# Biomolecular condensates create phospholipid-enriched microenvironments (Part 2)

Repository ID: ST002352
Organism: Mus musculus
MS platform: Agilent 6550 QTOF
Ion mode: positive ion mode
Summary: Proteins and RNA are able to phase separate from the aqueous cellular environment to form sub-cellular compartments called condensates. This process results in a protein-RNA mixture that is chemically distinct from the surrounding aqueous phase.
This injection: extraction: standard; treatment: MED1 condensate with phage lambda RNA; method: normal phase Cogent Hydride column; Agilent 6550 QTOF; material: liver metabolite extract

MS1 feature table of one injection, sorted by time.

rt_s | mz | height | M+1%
122 | 384.3 | 1.8e4 | -
122 | 414.4 | 1.7e4 | -
123 | 432.2 | 3.9e4 | -
123 | 315.3 | 3.7e4 | -
123 | 301.2 | 3.7e4 | -
123 | 330.3 | 3.2e4 | -
123 | 325.3 | 2.9e4 | -
123 | 199.1 | 2.8e4 | -
123 | 260.2 | 2.7e4 | -
123 | 357.3 | 2.6e4 | -
123 | 216.2 | 1.8e4 | -
123 | 267.2 | 1.7e4 | -
123 | 137.1 | 1.6e4 | -
123 | 398.4 | 1.5e4 | -
123 | 411.4 | 1.5e4 | -
124 | 311.3 | 3.5e4 | -
124 | 420.3 | 3.0e4 | -
124 | 286.2 | 2.6e4 | -
124 | 356.3 | 2.2e4 | -
124 | 385.3 | 1.8e4 | -
125 | 342.1 | 2.6e4 | -
125 | 276.2 | 2.5e4 | -
125 | 273.2 | 2.4e4 | -
125 | 273.2 | 2.2e4 | -
125 | 400.3 | 1.9e4 | -
125 | 232.2 | 1.8e4 | -
125 | 399.3 | 1.6e4 | -
126 | 570.5 | 3.1e4 | -
126 | 370.3 | 3.0e4 | -
126 | 287.2 | 2.8e4 | -
126 | 272.2 | 2.5e4 | -
126 | 291.2 | 2.5e4 | -
126 | 788.6 | 2.0e4 | -
126 | 185.1 | 1.7e4 | -
126 | 397.3 | 1.6e4 | -
126 | 309.2 | 1.5e4 | -
127 | 416.2 | 2.2e4 | -
127 | 381.3 | 1.8e4 | -
127 | 367.3 | 1.8e4 | -
127 | 153.1 | 1.7e4 | -
127 | 397.4 | 1.7e4 | -
127 | 256.2 | 1.5e4 | -
128 | 186.1 | 1.5e4 | -
129 | 372.3 | 2.6e4 | -
129 | 274.2 | 1.9e4 | -
130 | 328.3 | 2.7e4 | -
130 | 199.2 | 2.5e4 | -
131 | 318.2 | 2.1e4 | -
132 | 332.2 | 2.5e4 | -
132 | 351.2 | 2.0e4 | -
133 | 146.1 | 3.4e4 | -
133 | 342.3 | 2.4e4 | -
133 | 225.2 | 2.0e4 | -
134 | 357.3 | 2.2e4 | -
134 | 270.3 | 1.9e4 | -
135 | 197.1 | 2.0e4 | -
135 | 218.1 | 1.4e4 | -
136 | 113.0 | 3.8e4 | -
136 | 561.1 | 2.0e4 | -
137 | 860.7 | 3.4e4 | 54
137 | 202.1 | 2.6e4 | -
138 | 614.5 | 3.4e4 | -
138 | 300.2 | 2.5e4 | -
139 | 230.2 | 2.3e4 | -
143 | 746.6 | 3.4e4 | 48
143 | 158.1 | 2.3e4 | -
144 | 229.2 | 1.8e4 | -
145 | 300.1 | 3.3e4 | -
148 | 902.2 | 1.8e4 | -
150 | 832.6 | 1.6e4 | -
152 | 658.5 | 3.4e4 | -
153 | 153.0 | 2.2e4 | -
153 | 931.2 | 2.2e4 | -
153 | 772.6 | 1.8e4 | -
154 | 468.1 | 1.6e4 | -
154 | 252.1 | 1.4e4 | -
155 | 439.1 | 1.8e4 | -
156 | 301.2 | 2.1e4 | -
156 | 475.3 | 2.0e4 | -
156 | 785.5 | 1.8e4 | -
158 | 136.1 | 3.7e4 | -
158 | 482.4 | 1.3e4 | -
159 | 904.7 | 2.9e4 | 53
162 | 329.3 | 2.4e4 | -
162 | 230.2 | 2.3e4 | -
162 | 258.2 | 1.8e4 | -
162 | 790.6 | 2.3e4 | -
162 | 374.3 | 2.2e4 | -
162 | 386.3 | 1.8e4 | -
164 | 225.1 | 2.4e4 | -
164 | 267.2 | 2.0e4 | -
164 | 253.2 | 2.0e4 | -
164 | 655.3 | 1.8e4 | -
164 | 318.2 | 1.8e4 | -
164 | 259.2 | 1.6e4 | -
165 | 315.2 | 3.5e4 | -
165 | 329.3 | 2.6e4 | -
165 | 149.0 | 2.4e4 | -
165 | 237.2 | 2.1e4 | -
165 | 273.2 | 2.0e4 | -
